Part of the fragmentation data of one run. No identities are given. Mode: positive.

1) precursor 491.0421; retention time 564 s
489.406, 3476
446.352, 854
445.348, 1983
444.350, 9999
426.340, 1272
351.057, 860
349.682, 620
333.168, 946
326.980, 620
299.102, 633
229.065, 676
229.038, 774
199.043, 620
195.072, 792
183.029, 688
182.028, 804
181.025, 4343
173.095, 786

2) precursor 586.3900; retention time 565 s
571.418, 1269
570.399, 847
569.404, 1674
558.017, 1892
457.198, 558
444.365, 558
351.136, 552
349.204, 580
237.133, 3274
236.121, 946
235.119, 9999
225.114, 558
212.167, 711
207.130, 907
185.083, 634
177.158, 842
143.073, 880
131.010, 667

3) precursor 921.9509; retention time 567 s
860.072, 6987
739.992, 6230
680.404, 6710
677.978, 7189
633.371, 5958
622.021, 8283
610.955, 6301
533.754, 6165
363.936, 6029
347.100, 6029
338.938, 5958
317.124, 7053
282.095, 6917
252.031, 6846
245.091, 5686
152.109, 6366
149.056, 9999
134.987, 7603

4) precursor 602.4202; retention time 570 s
586.437, 745
585.431, 2554
584.450, 510
422.294, 417
272.116, 842
264.868, 417
252.156, 1494
252.117, 712
251.149, 9999
249.007, 494
234.122, 996
226.178, 454
223.163, 409
221.146, 441
206.158, 441
166.065, 1016
110.073, 895
97.064, 425

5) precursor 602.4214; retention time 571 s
586.440, 1392
585.437, 2740
584.464, 417
574.473, 477
517.380, 407
489.368, 381
461.382, 841
451.779, 387
252.155, 908
251.150, 9999
234.124, 981
226.178, 431
223.161, 918
181.154, 384
166.058, 648
163.146, 424
127.110, 714
110.071, 384

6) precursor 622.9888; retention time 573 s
558.015, 2846
541.008, 1298
540.005, 9999
478.986, 458
477.987, 3794
475.993, 2438
457.986, 666
455.988, 1815
415.972, 1448
413.977, 1453
393.969, 2350
353.953, 570
352.942, 468
351.958, 838
333.951, 458
331.953, 1137
289.943, 535
287.945, 496

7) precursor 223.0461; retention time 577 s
213.131, 2888
209.005, 6796
207.030, 9999
199.135, 2573
189.018, 2038
182.087, 1893
179.063, 1748
165.021, 2524
140.900, 1869
138.095, 2524
138.047, 2208
135.117, 1966
135.050, 1748

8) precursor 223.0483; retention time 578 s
214.982, 2287
210.987, 3723
209.014, 9999
207.028, 8393
191.995, 1703
191.007, 2993
190.975, 2141
184.962, 3115
169.029, 3796
166.993, 1727
165.074, 1776
165.021, 1727
162.030, 1654
159.038, 3820
148.076, 2433
147.011, 1752
135.057, 2335
131.049, 3139

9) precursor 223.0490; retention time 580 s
211.013, 2201
209.010, 9999
208.084, 2084
207.034, 4284
203.066, 2037
198.102, 2810
190.999, 4917
183.093, 1874
181.079, 2553
171.096, 3769
165.039, 2201
158.059, 3606
154.060, 4707
136.088, 2060
121.086, 1756
108.060, 1874
106.844, 2505
106.077, 2131

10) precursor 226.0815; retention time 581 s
209.091, 1149
208.086, 8129
208.027, 482
199.105, 1163
198.101, 3042
183.080, 660
182.079, 1488
181.076, 9999
171.091, 536
157.074, 938
156.079, 908
155.057, 603
154.068, 925
144.063, 543
143.063, 1263
130.064, 579
118.063, 532
117.056, 727

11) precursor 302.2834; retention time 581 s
300.105, 4764
284.294, 7280
283.090, 4397
282.874, 5027
227.961, 6076
207.208, 5970
204.960, 4922
190.965, 4661
189.046, 5130
187.167, 4450
182.026, 5338
179.071, 5499
156.078, 4450
150.901, 5604
147.079, 7541
111.119, 5080
108.099, 5654
106.085, 9999

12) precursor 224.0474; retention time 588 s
210.011, 4226
209.011, 9999
208.028, 3071
207.030, 5688
196.980, 3015
193.997, 2253
191.005, 6733
184.957, 2873
181.046, 2451
180.982, 2873
169.032, 3296
155.976, 2394
149.048, 2309
147.030, 2337
140.151, 2451
110.107, 3042
107.053, 3322
99.022, 2423

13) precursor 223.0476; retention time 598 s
214.924, 3152
211.067, 2527
209.010, 6742
208.028, 2605
207.030, 9999
206.945, 2605
193.010, 2917
191.002, 7944
169.033, 3047
162.100, 1953
151.055, 3672
144.045, 1927
140.948, 2839
121.000, 2240
102.039, 2031

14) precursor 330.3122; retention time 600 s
312.328, 9999
299.061, 3702
295.231, 3931
277.211, 2820
225.042, 8455
221.154, 2393
202.122, 2450
183.844, 2421
183.085, 2905
182.119, 2393
181.064, 2989
178.064, 2393
169.062, 2507
140.124, 2762
134.990, 2820
124.097, 2534
115.058, 3988
113.096, 3332

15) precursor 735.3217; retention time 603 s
629.235, 1183
572.985, 807
567.286, 1305
534.258, 628
410.072, 905
408.237, 710
399.218, 1044
345.798, 652
344.826, 669
295.172, 865
287.095, 718
277.130, 1158
267.124, 889
210.118, 1232
209.118, 9999
207.152, 791
155.078, 807
135.081, 3996

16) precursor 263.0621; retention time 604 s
246.075, 2306
245.071, 9999
217.076, 1442
190.065, 676

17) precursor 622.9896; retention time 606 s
559.020, 703
558.016, 3499
541.009, 971
540.005, 9999
478.990, 619
477.988, 3595
475.995, 1967
457.986, 783
455.987, 1804
415.972, 1539
413.976, 1394
395.962, 492
393.971, 2091
353.958, 599
351.961, 902
331.951, 973
291.937, 552
289.942, 836

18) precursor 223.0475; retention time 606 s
211.005, 1258
210.011, 2441
209.013, 9843
208.033, 1892
207.032, 6850
200.948, 857
198.920, 950
196.974, 1146
194.086, 829
193.075, 932
193.001, 1389
192.000, 1938
190.999, 9999
171.009, 1174
169.036, 3764
162.121, 1063
161.968, 941
151.003, 652

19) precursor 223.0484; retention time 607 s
221.071, 931
215.986, 739
210.013, 3220
209.010, 9999
208.030, 1095
207.029, 3276
202.956, 812
194.999, 830
192.005, 1515
191.000, 3420
169.045, 821
168.001, 912
152.998, 702
149.047, 931
148.033, 757
131.086, 648
123.083, 648
95.075, 1241

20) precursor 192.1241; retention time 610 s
188.982, 328
178.084, 402
167.005, 388
162.010, 435
156.988, 310
146.089, 319
143.085, 323
135.044, 518
129.078, 471
120.053, 1188
119.049, 9999
118.100, 481
118.066, 1221
107.050, 573
106.070, 522

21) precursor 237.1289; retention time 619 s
179.126, 4775
178.122, 9999
177.880, 535
162.092, 1362
162.068, 501
156.897, 630
148.031, 583
146.058, 576
136.114, 2729
135.075, 562
133.071, 529
122.020, 657
110.068, 1036
109.101, 1131
109.062, 508
103.052, 576

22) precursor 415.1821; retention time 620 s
357.203, 643
354.062, 643
326.968, 624
323.153, 630
283.277, 655
267.113, 1056
209.077, 630
202.159, 649
175.974, 579
157.133, 719
151.077, 732
145.100, 579
135.076, 2018
120.092, 1050
119.086, 9999
118.085, 649
108.088, 713
107.085, 1165

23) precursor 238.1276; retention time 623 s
222.016, 714
220.199, 641
220.014, 1124
218.999, 714
196.086, 701
185.040, 3073
179.135, 886
178.122, 9999
165.053, 820
148.077, 2247
137.113, 1361
137.061, 601
137.029, 714
136.111, 2187
135.081, 747
123.045, 965
119.053, 872
109.066, 1097

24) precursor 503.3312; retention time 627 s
487.345, 2394
486.341, 2971
462.266, 747
460.349, 588
458.335, 704
457.215, 674
363.173, 576
310.141, 576
303.152, 1084
278.091, 545
265.100, 539
225.218, 606
168.965, 600
153.053, 1194
152.056, 9999
148.042, 704
136.028, 563
116.073, 545

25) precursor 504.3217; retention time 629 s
488.328, 547
487.331, 2946
486.342, 3947
447.212, 464
444.347, 583
444.320, 610
335.292, 660
335.109, 496
321.150, 646
317.283, 442
302.696, 474
242.155, 446
211.058, 446
180.097, 460
154.044, 810
153.042, 2295
152.056, 9999
130.061, 478

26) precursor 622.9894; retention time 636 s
558.016, 2595
541.010, 1430
540.006, 9999
477.989, 3889
475.994, 2027
457.980, 942
455.984, 2486
415.971, 1485
413.977, 1646
393.970, 2613
351.960, 809
333.945, 564
331.954, 927
329.954, 829
290.926, 542
289.940, 642
269.934, 595
248.979, 543

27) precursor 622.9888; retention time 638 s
558.018, 2634
541.010, 1104
540.007, 9999
477.989, 3152
475.992, 2256
457.982, 737
455.984, 2062
415.973, 1077
413.975, 1543
411.979, 553
395.967, 537
393.971, 2401
391.976, 522
351.961, 785
331.956, 914
290.928, 582
289.941, 637
269.936, 641

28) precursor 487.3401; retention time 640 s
471.322, 456
352.322, 354
335.296, 1647
138.048, 331
137.045, 5014
136.062, 9999
119.084, 626
109.105, 324

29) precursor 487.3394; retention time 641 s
470.341, 399
444.359, 586
431.304, 319
352.317, 825
335.294, 2104
331.219, 325
213.207, 303
150.134, 385
149.133, 479
137.045, 6337
136.061, 9999
123.118, 558
110.037, 347
95.087, 366

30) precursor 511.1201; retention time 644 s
509.258, 4921
509.193, 6244
508.300, 5638
374.305, 9999
373.232, 5414
373.192, 8178
353.267, 5638
259.133, 5029
251.177, 5307
189.011, 5638
173.024, 6078
165.087, 5414
155.135, 6410
155.099, 5472
119.088, 5746
114.090, 5804
113.060, 4975
97.067, 7846

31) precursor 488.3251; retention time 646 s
472.334, 1009
471.333, 3679
335.292, 506
138.049, 851
137.045, 9999
136.062, 452
109.103, 423

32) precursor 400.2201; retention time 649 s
384.249, 799
382.240, 1760
365.213, 1346
364.223, 967
311.296, 883
195.002, 853
190.086, 1238
188.111, 829
177.128, 992
174.091, 931
170.094, 745
160.112, 817
151.055, 781
150.055, 9999
150.027, 980
147.114, 1202
134.062, 973
106.065, 781

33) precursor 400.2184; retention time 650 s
383.221, 1521
382.235, 2644
365.214, 2196
364.224, 1286
331.257, 972
271.131, 1114
259.130, 1145
201.094, 1177
193.088, 1098
190.095, 1043
189.058, 1231
165.053, 1262
159.117, 1349
151.042, 1271
150.055, 9999
134.058, 1224
121.099, 1012
105.068, 1529

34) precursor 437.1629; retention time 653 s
435.302, 5059
392.179, 6386
390.167, 6386
389.188, 7531
375.209, 5240
369.169, 5422
367.142, 5481
319.208, 7772
310.061, 9999
287.162, 5059
280.026, 6386
248.991, 5845
212.135, 5545
183.017, 5181
182.128, 6508
173.129, 5000
172.997, 7049
168.057, 5059

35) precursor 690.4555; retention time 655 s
688.394, 812
622.022, 862
551.495, 812
550.488, 5082
549.490, 9999
413.187, 879
393.257, 1119
375.244, 846
359.215, 837
321.238, 870
280.262, 1318
261.156, 995
252.028, 895
239.240, 1119
223.038, 846
142.950, 779
111.079, 978
109.102, 1111

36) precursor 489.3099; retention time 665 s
489.317, 354
472.337, 594
471.328, 1666
446.348, 438
445.355, 429
444.347, 1526
335.299, 396
306.256, 341
281.217, 555
267.226, 341
175.073, 438
164.153, 338
138.083, 429
138.053, 727
137.046, 9999
136.060, 364
124.115, 351
115.082, 396

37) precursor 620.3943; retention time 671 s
558.015, 4531
541.009, 1102
540.005, 9999
477.989, 4475
475.991, 2627
457.985, 711
455.991, 2176
415.973, 1449
413.974, 1418
395.968, 662
393.966, 2215
353.954, 687
351.954, 920
331.952, 1066
309.958, 640
290.001, 626
289.943, 824
274.930, 594

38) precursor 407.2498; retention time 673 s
355.066, 964
317.285, 995
301.059, 1489
300.056, 799
299.063, 4919
285.007, 1153
281.052, 1544
227.036, 922
227.017, 1190
226.046, 1544
225.043, 9999
223.065, 5517
208.034, 1501
207.033, 1410
172.010, 952
171.014, 4968
167.055, 3352
155.020, 1276

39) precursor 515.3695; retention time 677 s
165.094, 1089
164.093, 9999

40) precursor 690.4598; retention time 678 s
687.644, 428
551.509, 1032
550.490, 2546
549.488, 9999
473.327, 487
401.200, 558
391.286, 587
377.191, 499
314.282, 457
291.232, 449
280.260, 831
239.234, 1296
237.213, 713
237.100, 449
226.088, 453
197.045, 625
97.101, 424
95.088, 462

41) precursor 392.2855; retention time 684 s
390.294, 4246
390.082, 1279
377.217, 1558
375.306, 1722
374.284, 1328
345.148, 1246
333.208, 2476
264.193, 4852
259.162, 1672
253.012, 2017
251.190, 2935
250.177, 9999
225.036, 1393
219.094, 1230
218.117, 1377
176.078, 1410
114.104, 2230
107.085, 1509

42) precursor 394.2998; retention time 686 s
392.309, 9999
378.321, 508
351.051, 729
350.217, 595
339.292, 642
291.166, 630
264.189, 740
251.179, 561
250.178, 1422
236.160, 2417
217.111, 491
194.191, 526
193.081, 537
187.084, 526
183.121, 520
173.096, 503
149.022, 2099
147.023, 503

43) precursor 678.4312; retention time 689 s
662.455, 1877
661.452, 3049
495.261, 1166
335.260, 1442
292.240, 1903
291.231, 8686
273.223, 1473
265.164, 1806
248.208, 3159
247.205, 9999
209.119, 2639
177.112, 3484
165.092, 3952
163.113, 1121
147.081, 2473
134.088, 1288
133.084, 4248
121.064, 2351

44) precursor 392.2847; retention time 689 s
390.299, 9999
376.315, 2219
364.237, 2246
357.256, 3042
344.261, 3233
335.241, 2713
333.205, 2684
332.150, 2164
304.241, 2136
299.088, 2109
287.166, 2630
193.210, 4108
179.177, 2684
124.085, 2219
123.118, 2191
122.099, 2630
105.071, 2768
96.996, 2576

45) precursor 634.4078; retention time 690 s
617.425, 2546
335.252, 1767
320.259, 864
319.222, 1295
314.264, 852
292.233, 2812
291.232, 9999
248.205, 1193
247.206, 7367
221.138, 920
209.118, 972
191.107, 846
177.113, 1682
165.093, 846
149.097, 960
135.080, 949
133.086, 4306
121.065, 1556

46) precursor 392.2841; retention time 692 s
390.297, 9999
376.361, 1041
375.144, 1138
357.214, 1029
348.227, 1694
333.202, 1634
264.189, 1452
256.100, 1198
158.063, 1114
157.103, 1271
154.041, 1428
153.039, 2724
149.028, 1114
139.113, 1659
127.074, 1065
115.050, 1138
108.089, 1174
101.073, 1295

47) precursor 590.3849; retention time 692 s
588.553, 5537
587.548, 6103
351.288, 3144
327.335, 1113
319.192, 1044
310.310, 9999
309.324, 2026
291.230, 5639
249.156, 1044
247.203, 8139
221.140, 1243
209.117, 2102
177.113, 1758
165.089, 1174
135.127, 1181
133.085, 3200
121.067, 1723
105.073, 1367

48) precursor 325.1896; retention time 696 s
308.278, 6223
301.738, 6502
288.237, 5593
280.217, 6574
266.247, 6223
255.113, 5104
237.105, 5036
227.132, 5944
202.174, 5104
155.076, 5104
133.095, 5944
123.037, 5314
119.084, 9999
117.000, 5104
114.094, 5944
112.957, 5314
111.115, 5666
107.080, 5803

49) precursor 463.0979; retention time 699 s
418.185, 721
355.070, 905
301.052, 1197
300.062, 3137
299.060, 9999
285.010, 1027
283.034, 834
282.053, 1135
281.048, 1855
245.030, 631
227.034, 1354
226.042, 1874
225.044, 9179
224.062, 1124
223.064, 3955
211.025, 835
207.032, 1084
167.055, 1409

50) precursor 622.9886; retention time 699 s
558.016, 2497
541.008, 1175
540.006, 9999
478.989, 649
477.989, 4948
475.994, 2137
457.979, 865
455.987, 1732
415.970, 1663
413.975, 1047
393.970, 2689
351.956, 1155
331.949, 607
289.936, 600
274.931, 550
269.934, 842
248.983, 435
168.002, 612

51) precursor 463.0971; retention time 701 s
323.256, 1564
299.061, 9999
285.006, 2710
283.038, 1548
281.053, 1548
246.029, 1564
245.037, 1548
237.154, 1548
227.023, 8373
225.042, 4675
223.065, 4985
211.028, 4179
187.050, 1626
169.030, 1578
167.057, 1485
137.100, 1501
123.121, 1826
107.098, 1640

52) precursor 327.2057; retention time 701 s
325.213, 9999
294.194, 674
284.147, 566
281.153, 774
267.091, 691
266.164, 641
251.232, 641
247.246, 591
237.111, 591
209.075, 591
186.072, 566
177.130, 808
171.128, 800
163.099, 625
125.060, 666
121.103, 824

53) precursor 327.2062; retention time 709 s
325.215, 9999
280.136, 8231
255.097, 6027
243.164, 4360
223.142, 4410
219.122, 4705
215.123, 3920
199.129, 3920
195.098, 4754
194.129, 4460
182.161, 5977
149.132, 6908
149.058, 8820
128.086, 6225
125.096, 6567
109.061, 4214
105.069, 5145
98.102, 6468

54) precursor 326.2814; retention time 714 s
293.274, 2344
282.132, 3313
281.147, 3784
262.135, 2881
225.135, 2430
213.064, 7031
191.185, 2946
189.165, 3506
185.069, 9999
167.059, 3784
166.124, 2193
156.122, 2580
133.106, 2301
125.126, 2151
123.079, 3332
114.094, 2279
109.099, 5590
105.066, 2536

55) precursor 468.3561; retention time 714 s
466.532, 9999
430.105, 1180
420.171, 1104
409.312, 1104
283.121, 1091
253.045, 1231
231.096, 1117
223.061, 1498
221.160, 1625
211.060, 1700
193.085, 1345
179.069, 1104
175.145, 1294
166.051, 1104
150.138, 1155
133.102, 1167
133.083, 1129
124.052, 1129

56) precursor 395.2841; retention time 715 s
393.210, 6245
351.191, 6003
349.185, 4164
348.225, 3635
336.227, 9999
292.174, 8448
267.112, 4084
234.110, 3389
192.076, 4042
191.147, 4898
178.127, 4042
167.142, 3593
163.148, 3796
150.027, 4533
146.032, 3510
114.092, 3961
114.054, 4694
107.088, 8575

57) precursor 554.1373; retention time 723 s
373.081, 1384
371.102, 1525
359.027, 796
357.065, 2053
356.070, 3308
355.069, 9193
303.019, 1409
301.059, 1665
300.061, 2514
299.061, 9999
286.007, 784
285.009, 4997
281.049, 2021
266.999, 1098
226.043, 1503
225.043, 7895
224.063, 1708
223.063, 9496

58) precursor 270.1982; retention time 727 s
226.148, 1082
225.157, 9999
224.127, 1534
220.143, 475
207.149, 1809
201.163, 519
190.111, 576
182.115, 718
179.120, 736
169.101, 652
169.083, 576
168.102, 4460
167.118, 1849
155.087, 492
141.095, 488
140.106, 1526
126.091, 594
98.059, 545

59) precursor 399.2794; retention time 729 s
397.256, 3791
379.274, 2843
347.280, 4902
336.226, 9999
311.225, 3007
301.138, 2974
291.169, 6962
269.118, 3073
255.166, 3888
243.062, 4511
237.101, 2974
224.135, 3137
217.103, 4151
185.106, 3563
163.144, 4934
151.072, 2908
141.102, 3628
121.059, 3757

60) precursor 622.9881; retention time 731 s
621.413, 703
620.437, 670
559.016, 774
558.024, 3623
541.005, 984
540.004, 9999
477.992, 3378
475.991, 2173
455.984, 2013
415.971, 1408
413.976, 951
393.966, 2268
376.319, 665
353.949, 656
351.959, 774
331.948, 731
323.277, 1743
322.272, 6997

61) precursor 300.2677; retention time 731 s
285.269, 390
284.266, 1637
283.263, 9999
282.278, 9750
165.133, 331
109.100, 740
98.105, 306
95.086, 1990

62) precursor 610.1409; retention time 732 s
420.994, 939
419.997, 965
418.994, 2863
415.034, 962
373.077, 1019
357.067, 2605
356.069, 2932
355.069, 9999
344.977, 812
303.021, 1427
300.061, 1222
299.061, 5219
285.008, 2553
281.055, 1658
266.998, 903
240.096, 934
239.093, 5063
167.055, 1634

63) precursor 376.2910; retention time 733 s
374.300, 9999

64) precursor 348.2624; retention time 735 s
306.230, 6224
306.139, 9999
305.130, 4337
300.295, 5030
293.179, 4714
275.165, 4148
274.088, 4714
265.172, 4776
264.191, 5408
168.040, 7734
161.102, 6163
159.110, 5531
112.076, 5531
98.982, 7291

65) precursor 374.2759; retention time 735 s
372.285, 9420
333.214, 6304
310.144, 9999
300.196, 6591
286.008, 6737
285.003, 6377
271.196, 5798
261.136, 6377
251.185, 7317
248.008, 6957
247.015, 7823
239.137, 7170
231.020, 6304
227.142, 5939
175.148, 7463
171.116, 6231
163.108, 7682
162.039, 6085

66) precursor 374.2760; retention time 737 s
317.205, 9999
317.171, 1730
296.250, 1811
293.148, 1690
285.005, 3420
255.137, 1874
245.035, 1771
227.015, 2301
225.069, 1730
222.087, 1588
221.199, 1975
211.017, 1771
209.113, 2321
197.124, 2382
191.007, 2362
185.144, 1811
178.080, 1629
105.072, 2036

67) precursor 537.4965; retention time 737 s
535.386, 1147
310.312, 370
300.311, 393
299.304, 1379
283.283, 2069
282.278, 9999
281.295, 1177

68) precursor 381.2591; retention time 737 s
364.321, 1654
337.226, 2661
336.225, 9999
322.211, 1536
292.174, 2931
291.170, 8856
279.165, 3770
264.173, 1125
263.162, 1158
237.111, 1461
234.115, 3989
225.161, 2250
209.076, 1687
207.098, 1117
180.105, 1419
178.082, 1217
157.137, 1327
126.095, 1386

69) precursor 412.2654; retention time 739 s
378.322, 355
377.321, 3183
376.317, 9999

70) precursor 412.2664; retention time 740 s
377.322, 2154
376.318, 9999

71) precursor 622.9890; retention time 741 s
558.019, 3591
541.001, 717
540.006, 9999
478.991, 638
477.986, 3459
475.990, 1941
455.989, 1847
415.968, 1042
414.976, 801
413.981, 1702
393.973, 1970
351.966, 777
333.277, 814
331.952, 1373
290.925, 687
287.947, 847
274.935, 638
109.098, 645

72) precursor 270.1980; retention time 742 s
228.234, 569
226.158, 1981
226.145, 2135
225.159, 9999
224.131, 857
207.151, 2054
186.107, 477
179.117, 508
169.094, 542
169.068, 573
168.101, 3772
167.115, 715
167.073, 565
141.102, 423
140.105, 2239
126.088, 1638
112.077, 723
98.061, 1277

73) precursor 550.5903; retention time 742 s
547.358, 2480
507.255, 1719
412.291, 1897
377.323, 2269
376.316, 9999
359.180, 1670
355.064, 1815
306.144, 2690
299.059, 3274
298.345, 9207
282.278, 1962
280.265, 1766
229.045, 2318
225.039, 1913
193.090, 2204
193.009, 1670
164.097, 1766
137.059, 2204

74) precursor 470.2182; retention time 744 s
468.140, 900
467.531, 861
393.253, 696
377.321, 3371
376.318, 9999
339.266, 641
335.295, 759
323.048, 657
319.145, 633
287.156, 626
237.112, 649
235.127, 861
214.146, 626
191.148, 680
179.041, 712
161.060, 626
150.059, 665
109.067, 782

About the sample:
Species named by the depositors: Colostethus panamansis
MS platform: maXis
Sample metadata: setting: dorsal skin; extract: ethyl acetate; medium: R2A broth
Data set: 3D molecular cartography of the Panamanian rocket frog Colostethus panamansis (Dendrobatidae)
